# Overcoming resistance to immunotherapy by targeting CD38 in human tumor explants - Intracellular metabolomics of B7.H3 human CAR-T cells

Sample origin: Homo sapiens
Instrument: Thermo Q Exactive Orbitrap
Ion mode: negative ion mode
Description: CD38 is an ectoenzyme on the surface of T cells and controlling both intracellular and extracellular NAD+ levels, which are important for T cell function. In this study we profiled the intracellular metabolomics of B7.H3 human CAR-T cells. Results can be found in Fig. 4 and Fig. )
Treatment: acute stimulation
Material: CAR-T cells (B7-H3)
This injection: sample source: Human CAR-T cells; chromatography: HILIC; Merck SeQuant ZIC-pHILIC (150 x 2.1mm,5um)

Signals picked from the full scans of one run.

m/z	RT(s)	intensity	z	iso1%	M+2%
241.071	533	2.1e5	-	-	-
407.082	533	1.8e5	-	-	-
226.048	534	1.2e6	-	-	-
152.996	534	8.0e5	-	-	-
336.109	534	7.9e5	-	-	-
348.074	534	7.2e5	-	-	-
354.092	534	6.5e5	-	-	-
405.095	534	6.3e5	-	-	-
179.019	534	6.2e5	-	-	-
196.025	534	4.8e5	-	-	-
181.027	534	4.2e5	-	-	-
375.084	534	3.4e5	-	-	-
364.068	534	2.9e5	-	-	-
347.042	534	2.5e5	-	-	-
230.019	534	2.4e5	-	-	-
78.959	534	2.3e5	-	-	-
282.091	534	2.2e5	-	-	-
242.961	534	2.1e5	-	-	-
391.068	534	2.1e5	-	-	-
364.056	535	1.4e6	-	-	-
308.067	535	1.3e6	-	-	-
192.988	535	8.2e5	-	-	-
397.109	535	7.1e5	-	-	-
393.084	535	5.4e5	-	-	-
319.047	535	5.0e5	-	-	-
428.109	535	4.1e5	-	-	-
224.995	535	4.1e5	-	-	-
468.116	535	3.4e5	-	-	-
125.000	535	3.2e5	-	-	-
164.983	535	3.0e5	-	-	-
323.042	535	3.0e5	-	-	-
392.090	535	2.9e5	-	-	-
293.068	535	2.5e5	-	-	-
167.011	535	2.5e5	-	-	-
199.170	535	1.8e5	-	-	-
222.998	536	7.1e5	-	-	-
345.067	536	7.0e5	-	-	-
288.119	536	3.6e5	-	-	-
235.093	537	2.9e5	-	-	-
316.116	537	1.7e5	-	-	-
75.008	538	9.7e5	-	-	-
219.175	538	5.2e5	-	-	-
195.051	538	5.1e5	-	-	-
157.123	538	3.9e5	-	-	-
369.084	538	3.8e5	-	-	-
329.072	538	3.7e5	-	-	-
257.077	538	3.4e5	-	-	-
359.035	538	3.0e5	-	-	-
109.040	538	2.7e5	-	-	-
274.037	538	1.8e5	-	-	-
143.071	538	1.7e5	-	-	-
541.099	539	7.0e5	-	-	-
84.770	539	5.3e5	-	-	-
265.036	539	4.4e5	-	-	-
610.173	539	4.1e5	-	-	-
301.067	539	3.5e5	-	-	-
271.010	539	2.2e5	-	-	-
87.045	539	1.7e5	-	-	-
373.044	541	1.1e6	-	-	-
434.187	541	4.3e5	-	-	-
428.094	541	3.8e5	-	-	-
190.040	541	3.8e5	-	-	-
202.996	541	3.4e5	-	-	-
350.040	541	1.8e5	-	-	-
129.092	541	1.8e5	-	-	-
339.056	542	1.4e6	-	-	-
339.046	542	7.4e5	-	-	-
369.044	542	5.5e5	-	-	-
442.051	542	4.9e5	-	-	-
164.984	542	4.8e5	-	-	-
327.056	542	3.8e5	-	-	-
338.910	542	2.8e5	-	-	-
263.021	542	2.7e5	-	-	-
165.024	542	2.5e5	-	-	-
312.065	542	1.7e5	-	-	-
443.047	543	1.0e6	1	12	-
334.058	543	6.8e5	-	-	-
306.051	543	5.4e5	-	-	-
270.013	543	3.2e5	-	-	-
96.985	543	2.9e5	-	-	-
479.084	543	2.4e5	-	-	-
165.098	543	2.1e5	-	-	-
347.042	543	2.0e5	-	-	-
99.020	543	1.8e5	-	-	-
166.054	544	9.9e5	-	-	-
352.056	544	7.7e5	-	-	-
383.063	544	6.8e5	-	-	-
357.067	544	6.5e5	-	-	-
325.058	544	5.1e5	-	-	-
375.052	544	3.0e5	-	-	-
409.079	544	2.7e5	-	-	-
137.035	544	2.3e5	-	-	-
227.067	544	2.3e5	-	-	-
227.014	544	2.1e5	-	-	-
299.051	544	2.0e5	-	-	-
382.067	544	2.0e5	-	-	-
497.094	544	1.9e5	-	-	-
149.994	544	1.7e5	-	-	-
419.062	545	3.9e5	-	-	-
521.024	545	3.7e5	-	-	-
407.083	545	3.5e5	-	-	-
380.064	545	3.2e5	-	-	-
417.051	545	2.5e5	-	-	-
377.053	545	2.4e5	-	-	-
411.095	545	2.1e5	-	-	-
337.094	545	2.0e5	-	-	-
249.061	545	1.9e5	-	-	-
449.121	545	1.7e5	-	-	-
169.098	545	1.6e5	-	-	-
381.084	546	1.4e6	-	-	-
352.093	546	1.2e6	-	-	-
249.025	546	1.0e6	1	10	-
365.002	546	1.0e6	1	14	-
345.994	546	7.4e5	-	-	-
449.077	546	3.6e5	-	-	-
380.087	546	3.2e5	-	-	-
351.092	546	2.9e5	-	-	-
171.041	546	2.5e5	-	-	-
382.079	546	2.3e5	-	-	-
431.066	546	1.9e5	-	-	-
287.040	546	1.7e5	-	-	-
335.061	547	1.3e6	-	-	-
113.024	547	9.9e5	-	-	-
179.056	547	5.5e5	-	-	-
169.061	547	4.1e5	-	-	-
364.005	547	3.1e5	-	-	-
351.073	547	2.4e5	-	-	-
221.056	547	2.3e5	-	-	-
141.019	547	2.1e5	-	-	-
300.084	547	1.9e5	-	-	-
371.062	547	1.9e5	-	-	-
207.050	547	1.8e5	-	-	-
257.030	547	1.8e5	-	-	-
435.077	549	1.2e6	1	21	-
155.993	549	1.1e6	-	-	-
331.047	549	1.1e6	1	13	22
161.045	549	7.7e5	-	-	-
144.006	549	6.4e5	-	-	-
142.998	549	5.7e5	-	-	-
377.072	549	4.8e5	-	-	-
125.024	549	4.8e5	-	-	-
151.051	549	4.5e5	-	-	-
379.068	549	4.2e5	-	-	-
424.968	549	3.7e5	-	-	-
265.056	549	3.2e5	-	-	-
303.035	549	3.1e5	-	-	-
170.833	549	2.9e5	-	-	-
242.030	549	2.9e5	-	-	-
409.025	549	2.7e5	-	-	-
367.105	549	2.6e5	-	-	-
330.051	549	2.5e5	-	-	-
282.993	549	2.4e5	-	-	-
285.025	549	2.3e5	-	-	-
174.012	549	2.3e5	-	-	-
362.986	549	2.2e5	-	-	-
295.042	549	2.1e5	-	-	-
210.931	549	1.8e5	-	-	-
172.830	549	1.7e5	-	-	-
229.082	549	1.7e5	-	-	-
361.007	550	3.9e5	-	-	-
208.934	550	3.8e5	-	-	-
263.040	550	3.0e5	-	-	-
343.030	550	2.9e5	-	-	-
360.970	550	2.2e5	-	-	-
223.045	550	1.9e5	-	-	-
168.836	550	1.8e5	-	-	-
302.051	550	1.7e5	-	-	-
198.040	550	1.7e5	-	-	-
239.139	550	1.7e5	-	-	-
197.958	550	1.7e5	-	-	-
203.019	551	8.7e5	-	-	-
232.924	551	5.8e5	-	-	-
168.043	551	3.5e5	-	-	-
189.051	551	2.9e5	-	-	-
247.056	551	2.3e5	-	-	-
205.035	551	2.0e5	-	-	-
353.036	551	1.7e5	-	-	-
390.981	552	4.7e5	1	15	-
194.905	552	1.9e5	-	-	-
346.055	553	1.3e6	1	19	-
321.080	553	1.0e6	1	11	-
395.083	553	5.0e5	-	-	-
258.920	553	4.3e5	-	-	-
363.056	553	3.7e5	-	-	-
291.035	553	2.4e5	-	-	-
325.125	553	1.9e5	-	-	-
276.931	553	1.6e5	-	-	-
294.993	554	3.7e5	-	-	-
118.051	554	3.2e5	-	-	-
364.985	554	2.6e5	-	-	-
314.965	554	2.0e5	-	-	-
332.975	554	1.9e5	-	-	-
243.062	554	1.9e5	-	-	-
188.020	556	6.9e5	-	-	-
372.970	556	4.6e5	-	-	-
126.019	556	3.2e5	-	-	-
236.987	556	2.9e5	-	-	-
349.077	556	2.9e5	-	-	-
313.112	556	2.7e5	-	-	-
108.012	556	2.5e5	-	-	-
